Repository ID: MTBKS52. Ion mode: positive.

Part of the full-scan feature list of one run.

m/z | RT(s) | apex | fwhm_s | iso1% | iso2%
141.966 | 326 | 4.1e1 | 6 | - | -
186.956 | 326 | 3.7e1 | 10 | - | -
139.993 | 327 | 1.2e1 | 4 | - | -
491.099 | 327 | 2.8e1 | 3 | - | -
659.159 | 328 | 5.6e1 | 2 | - | -
130.010 | 328 | 1.8e1 | 13 | - | -
115.971 | 328 | 1.3e1 | 10 | - | -
156.967 | 328 | 1.2e1 | 7 | - | -
158.003 | 329 | 3.2e1 | 8 | - | -
182.975 | 329 | 1.4e1 | 7 | - | -
159.965 | 329 | 1.0e1 | 5 | - | -
102.020 | 329 | 1.6e1 | 4 | - | -
486.227 | 330 | 2.4e1 | 3 | - | -
565.102 | 331 | 1.1e1 | 4 | - | -
169.978 | 331 | 1.9e1 | 8 | - | -
671.144 | 332 | 4.2e1 | 5 | 36 | -
711.143 | 332 | 2.9e1 | 5 | - | -
110.022 | 332 | 1.6e1 | 12 | - | -
171.995 | 333 | 2.0e1 | 3 | - | -
111.992 | 333 | 1.6e1 | 4 | - | -
141.961 | 334 | 3.7e1 | 10 | - | -
801.171 | 334 | 2.6e1 | 6 | - | -
515.229 | 334 | 2.1e1 | 4 | - | -
115.971 | 334 | 1.5e1 | 5 | - | -
130.970 | 335 | 6.0e1 | 72 | - | -
725.134 | 335 | 5.3e1 | 4 | - | -
726.154 | 335 | 1.6e1 | 4 | - | -
341.123 | 335 | 1.1e1 | 3 | - | -
143.962 | 335 | 1.3e1 | 5 | - | -
159.968 | 336 | 1.1e1 | 4 | - | -
775.135 | 337 | 2.0e1 | 2 | - | -
741.168 | 337 | 2.0e1 | 6 | - | -
156.970 | 337 | 1.1e1 | 7 | - | -
139.991 | 337 | 1.1e1 | 3 | - | -
110.024 | 338 | 1.6e1 | 7 | - | -
719.172 | 338 | 6.3e1 | 2 | 46 | -
112.021 | 338 | 1.8e1 | 17 | - | -
771.187 | 340 | 5.2e1 | 4 | 61 | -
186.956 | 340 | 3.9e1 | 17 | - | -
769.131 | 340 | 2.1e1 | 3 | - | -
